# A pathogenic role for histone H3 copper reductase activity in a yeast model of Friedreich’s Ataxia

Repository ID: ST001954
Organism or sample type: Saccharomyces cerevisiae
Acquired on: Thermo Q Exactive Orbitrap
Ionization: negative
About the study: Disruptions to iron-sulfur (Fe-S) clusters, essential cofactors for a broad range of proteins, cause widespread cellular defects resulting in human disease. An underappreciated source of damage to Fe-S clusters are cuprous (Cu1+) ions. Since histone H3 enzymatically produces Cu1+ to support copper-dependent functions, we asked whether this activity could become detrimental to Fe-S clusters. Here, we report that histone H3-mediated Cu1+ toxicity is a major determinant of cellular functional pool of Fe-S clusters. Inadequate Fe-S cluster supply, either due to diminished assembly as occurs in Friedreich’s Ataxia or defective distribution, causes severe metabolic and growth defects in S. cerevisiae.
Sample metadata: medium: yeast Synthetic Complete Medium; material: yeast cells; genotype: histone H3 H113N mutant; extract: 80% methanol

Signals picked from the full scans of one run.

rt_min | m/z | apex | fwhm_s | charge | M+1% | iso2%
15.65 | 162.9595 | 1.6e5 | 48 | - | - | -
15.65 | 171.9595 | 1.5e5 | 44 | - | - | -
15.65 | 334.8962 | 1.2e5 | 17 | - | - | -
15.65 | 294.9036 | 1.2e5 | 30 | - | - | -
15.65 | 400.8678 | 9.7e4 | 14 | - | - | -
15.65 | 128.0730 | 6.6e4 | 27 | - | - | -
15.65 | 312.9143 | 6.6e4 | 30 | - | - | -
15.65 | 264.9083 | 5.4e4 | 48 | - | - | -
15.65 | 272.9217 | 4.9e4 | 30 | - | - | -
15.65 | 266.9292 | 4.2e4 | 37 | - | - | -
15.65 | 187.9545 | 3.3e4 | 48 | - | - | -
15.65 | 377.9829 | 3.3e4 | 44 | - | - | -
15.65 | 330.8803 | 2.9e4 | 41 | - | - | -
15.65 | 328.8790 | 2.8e4 | 37 | - | - | -
15.65 | 352.8943 | 2.4e4 | 41 | - | - | -
15.65 | 114.9505 | 2.1e4 | 170 | - | - | -
15.65 | 394.8498 | 1.8e4 | 20 | - | - | -
15.65 | 286.9230 | 1.7e4 | 20 | - | - | -
15.70 | 350.8700 | 1.4e5 | 13 | - | - | -
15.70 | 277.9246 | 6.2e4 | 27 | - | - | -
15.70 | 237.9319 | 5.5e4 | 27 | - | - | -
15.70 | 240.8894 | 3.4e4 | 14 | - | - | -
15.70 | 280.8822 | 2.6e4 | 21 | - | - | -
15.76 | 122.9664 | 3.9e5 | 54 | - | - | -
15.76 | 244.9056 | 3.3e5 | 17 | - | - | -
15.76 | 184.9666 | 3.1e5 | 61 | - | - | -
15.76 | 326.8513 | 2.3e5 | 13 | - | - | -
15.76 | 310.8776 | 2.2e5 | 13 | - | - | -
15.76 | 288.8957 | 7.7e4 | 10 | - | - | -
15.81 | 204.9126 | 8.5e5 | 16 | - | - | -
15.81 | 144.9743 | 7.5e5 | 20 | - | - | -
15.81 | 281.1078 | 1.7e5 | 27 | - | - | -
15.81 | 166.9565 | 1.5e5 | 51 | - | - | -
15.81 | 128.0508 | 8.8e4 | 33 | - | - | -
15.81 | 76.9688 | 5.0e4 | 208 | - | - | -
15.81 | 128.0143 | 4.1e4 | 17 | - | - | -
15.81 | 84.9894 | 3.7e4 | 13 | - | - | -
15.87 | 156.9510 | 9.5e5 | 16 | - | - | -
15.87 | 260.8796 | 5.3e5 | 13 | - | - | -
15.87 | 342.8252 | 3.2e5 | 10 | - | - | -
15.87 | 140.9385 | 2.5e5 | 13 | - | - | -
15.87 | 304.8694 | 1.9e5 | 13 | - | - | -
15.87 | 163.9356 | 1.6e5 | 10 | - | - | -
15.87 | 80.0105 | 1.5e5 | 13 | - | - | -
15.92 | 222.8847 | 1.1e6 | 19 | - | - | -
15.92 | 285.8539 | 6.8e5 | 16 | - | - | -
15.92 | 282.8876 | 6.4e5 | 16 | - | - | -
15.92 | 278.8516 | 5.3e5 | 22 | - | - | -
15.92 | 203.9077 | 4.2e5 | 19 | - | - | -
15.92 | 322.8412 | 4.1e5 | 19 | - | - | -
15.92 | 184.9286 | 1.8e5 | 13 | - | - | -
15.98 | 420.7998 | 1.2e6 | 16 | - | - | -
15.98 | 414.7656 | 8.1e5 | 15 | - | - | -
15.98 | 458.7554 | 8.1e5 | 15 | - | - | -
15.98 | 496.7114 | 8.0e5 | 18 | - | - | -
15.98 | 116.9430 | 7.6e5 | 31 | - | - | -
15.98 | 360.7972 | 5.8e5 | 19 | - | - | -
15.98 | 520.7557 | 5.3e5 | 18 | - | - | -
15.98 | 596.6670 | 4.7e5 | 15 | - | - | -
15.98 | 119.0005 | 4.6e5 | 38 | - | - | -
15.98 | 238.8976 | 3.8e5 | 25 | - | - | -
15.98 | 116.9619 | 3.7e5 | 35 | - | - | -
15.98 | 422.7977 | 3.7e5 | 19 | - | - | -
15.98 | 498.7097 | 3.1e5 | 18 | - | - | -
15.98 | 382.8436 | 3.1e5 | 19 | - | - | -
15.98 | 416.7637 | 3.0e5 | 18 | - | - | -
15.98 | 460.7539 | 2.9e5 | 22 | - | - | -
15.98 | 620.7126 | 2.8e5 | 18 | - | - | -
15.98 | 116.9665 | 2.4e5 | 31 | - | - | -
15.98 | 598.6664 | 2.4e5 | 18 | - | - | -
15.98 | 385.8102 | 2.2e5 | 19 | - | - | -
15.98 | 301.8485 | 2.1e5 | 13 | - | - | -
15.98 | 522.7539 | 1.9e5 | 12 | - | - | -
15.98 | 560.7095 | 1.6e5 | 12 | - | - | -
15.98 | 159.0054 | 1.6e5 | 41 | - | - | -
16.02 | 417.7791 | 1.4e6 | 25 | - | - | -
16.02 | 97.9637 | 1.3e6 | 31 | - | - | -
16.02 | 340.8128 | 1.2e6 | 28 | 1 | 25 | -
16.02 | 125.9587 | 1.1e6 | 22 | - | - | -
16.02 | 359.7924 | 1.0e6 | 25 | - | - | -
16.02 | 439.7400 | 9.9e5 | 22 | - | - | -
16.02 | 236.8206 | 8.7e5 | 28 | - | - | -
16.02 | 888.4662 | 8.7e5 | 22 | - | - | -
16.02 | 373.7892 | 8.4e5 | 25 | - | - | -
16.02 | 455.7348 | 8.4e5 | 22 | - | - | -
16.02 | 174.9232 | 8.1e5 | 28 | - | - | -
16.02 | 517.7352 | 7.8e5 | 25 | - | - | -
16.02 | 874.5551 | 7.3e5 | 22 | 1 | 51 | 93
16.02 | 501.7406 | 7.3e5 | 22 | - | - | -
16.02 | 236.8483 | 7.2e5 | 31 | - | - | -
16.02 | 394.7816 | 7.1e5 | 25 | - | - | -
16.02 | 160.9254 | 7.0e5 | 22 | - | - | -
16.02 | 116.9628 | 6.9e5 | 35 | - | - | -
16.02 | 914.5092 | 6.2e5 | 19 | - | - | -
16.02 | 601.6969 | 6.1e5 | 22 | - | - | -
16.02 | 134.9690 | 5.9e5 | 35 | - | - | -
16.02 | 798.6436 | 5.9e5 | 25 | - | - | -
16.02 | 456.7509 | 5.9e5 | 22 | - | - | -
16.02 | 378.7690 | 5.8e5 | 25 | - | - | -
16.02 | 716.5947 | 5.4e5 | 22 | - | - | -
16.02 | 365.8260 | 5.4e5 | 28 | - | - | -
16.02 | 419.7773 | 5.3e5 | 25 | - | - | -
16.02 | 198.8729 | 5.2e5 | 25 | - | - | -
16.02 | 639.6527 | 4.8e5 | 22 | - | - | -
16.02 | 586.7085 | 4.7e5 | 19 | - | - | -
16.02 | 743.5993 | 4.5e5 | 15 | - | - | -
16.02 | 81.9688 | 4.5e5 | 25 | - | - | -
16.02 | 221.8799 | 4.4e5 | 28 | - | - | -
16.02 | 578.6819 | 4.3e5 | 25 | - | - | -
16.02 | 198.9142 | 4.3e5 | 35 | - | - | -
16.02 | 235.8767 | 4.1e5 | 31 | - | - | -
16.02 | 570.6489 | 4.0e5 | 22 | - | - | -
16.02 | 200.9202 | 4.0e5 | 31 | - | - | -
16.02 | 420.7788 | 3.9e5 | 22 | - | - | -
16.02 | 236.8708 | 3.9e5 | 35 | - | - | -
16.02 | 778.5952 | 3.6e5 | 22 | - | - | -
16.02 | 160.9540 | 3.4e5 | 35 | - | - | -
16.02 | 279.8665 | 3.3e5 | 25 | - | - | -
16.02 | 579.7361 | 3.2e5 | 19 | - | - | -
16.02 | 577.6518 | 3.0e5 | 25 | - | - | -
16.02 | 181.9080 | 3.0e5 | 35 | - | - | -
16.02 | 198.9122 | 2.9e5 | 35 | - | - | -
16.02 | 677.6084 | 2.9e5 | 22 | - | - | -
16.02 | 305.8238 | 2.8e5 | 25 | - | - | -
16.02 | 541.6944 | 2.7e5 | 22 | - | - | -
16.02 | 265.8701 | 2.7e5 | 22 | - | - | -
16.02 | 72.9614 | 2.6e5 | 22 | - | - | -
16.02 | 555.6895 | 2.6e5 | 22 | - | - | -
16.02 | 405.7803 | 2.6e5 | 25 | - | - | -
16.02 | 116.9524 | 2.6e5 | 25 | - | - | -
16.02 | 258.8676 | 2.5e5 | 22 | - | - | -
16.02 | 284.8488 | 2.5e5 | 25 | - | - | -
16.02 | 375.7874 | 2.5e5 | 25 | - | - | -
16.02 | 634.6226 | 2.4e5 | 15 | - | - | -
16.02 | 95.9740 | 2.3e5 | 28 | - | - | -
16.02 | 356.8259 | 2.2e5 | 25 | - | - | -
16.02 | 458.7345 | 2.2e5 | 22 | - | - | -
16.02 | 241.9108 | 2.1e5 | 28 | - | - | -
16.02 | 579.6503 | 2.1e5 | 19 | - | - | -
16.02 | 238.8184 | 2.1e5 | 22 | - | - | -
16.02 | 460.8181 | 2.0e5 | 28 | - | - | -
16.02 | 160.9391 | 2.0e5 | 31 | - | - | -
16.02 | 525.2094 | 1.9e5 | 25 | - | - | -
16.02 | 563.7406 | 1.9e5 | 22 | - | - | -
16.02 | 322.8204 | 1.8e5 | 25 | - | - | -
16.02 | 585.6762 | 1.7e5 | 12 | - | - | -
16.02 | 334.8381 | 1.7e5 | 22 | - | - | -
16.02 | 344.0321 | 1.6e5 | 45 | - | - | -
16.02 | 679.6066 | 1.6e5 | 19 | - | - | -
16.02 | 602.7271 | 1.5e5 | 25 | - | - | -
16.02 | 732.5757 | 1.5e5 | 12 | - | - | -
16.07 | 403.7820 | 1.6e6 | 25 | - | - | -
16.07 | 812.5544 | 1.5e6 | 22 | 1 | 31 | 74
16.07 | 115.9743 | 1.4e6 | 25 | - | - | -
16.07 | 774.5983 | 1.4e6 | 22 | 1 | 49 | 80
16.07 | 505.7292 | 1.3e6 | 22 | - | - | -
16.07 | 555.7083 | 1.3e6 | 19 | - | - | -
16.07 | 625.6630 | 1.3e6 | 22 | 1 | 48 | 25
16.07 | 556.7068 | 1.2e6 | 22 | 1 | 41 | 33
16.07 | 836.5988 | 1.2e6 | 22 | 1 | 16 | 69
16.07 | 624.6637 | 1.2e6 | 18 | - | - | -
16.07 | 750.5539 | 1.1e6 | 22 | - | - | -
16.07 | 440.7693 | 1.1e6 | 25 | - | - | -
16.07 | 850.5106 | 1.1e6 | 22 | - | - | -
16.07 | 606.6851 | 1.1e6 | 22 | 1 | 49 | -
16.07 | 197.9205 | 1.1e6 | 22 | - | - | -
16.07 | 506.7286 | 1.1e6 | 22 | 1 | 41 | -
16.07 | 652.5952 | 1.0e6 | 22 | - | - | -
16.07 | 605.6859 | 9.8e5 | 22 | - | - | -
16.07 | 852.5089 | 9.6e5 | 22 | - | - | -
16.07 | 698.6863 | 9.5e5 | 25 | - | - | -
16.07 | 643.6418 | 9.1e5 | 15 | - | - | -
16.07 | 644.6410 | 9.0e5 | 22 | 1 | 65 | -
16.07 | 890.4647 | 8.9e5 | 22 | - | - | -
16.07 | 752.5524 | 8.7e5 | 22 | - | - | -
16.07 | 593.6646 | 7.8e5 | 15 | - | - | -
16.07 | 540.7257 | 7.7e5 | 25 | - | - | -
16.07 | 694.6190 | 7.4e5 | 19 | 1 | 65 | 47
16.07 | 463.7843 | 7.4e5 | 25 | - | - | -
16.07 | 640.6824 | 7.3e5 | 22 | - | - | -
16.07 | 354.8279 | 7.3e5 | 25 | - | - | -
16.07 | 656.6638 | 7.3e5 | 22 | 1 | 60 | 68
16.07 | 486.7515 | 7.2e5 | 22 | - | - | -
16.07 | 478.7255 | 7.2e5 | 25 | - | - | -
16.07 | 678.6387 | 7.1e5 | 22 | - | - | -
16.07 | 310.8382 | 7.0e5 | 25 | - | - | -
16.07 | 594.6630 | 7.0e5 | 22 | - | - | -
16.07 | 725.6197 | 6.9e5 | 18 | 1 | 61 | -
16.07 | 912.5109 | 6.7e5 | 15 | - | - | -
16.07 | 568.6505 | 6.6e5 | 22 | - | - | -
16.07 | 788.5098 | 6.5e5 | 19 | - | - | -
16.07 | 215.9311 | 6.3e5 | 15 | - | - | -
16.07 | 516.6813 | 6.1e5 | 25 | - | - | -
16.07 | 296.8234 | 6.1e5 | 25 | - | - | -
16.07 | 587.7067 | 6.0e5 | 15 | 1 | 50 | -
16.07 | 539.6966 | 6.0e5 | 25 | - | - | -
16.07 | 744.5974 | 5.8e5 | 19 | - | - | -
16.07 | 238.8757 | 5.8e5 | 25 | - | - | -
16.07 | 655.6674 | 5.7e5 | 15 | - | - | -
16.07 | 724.6201 | 5.5e5 | 18 | - | - | -
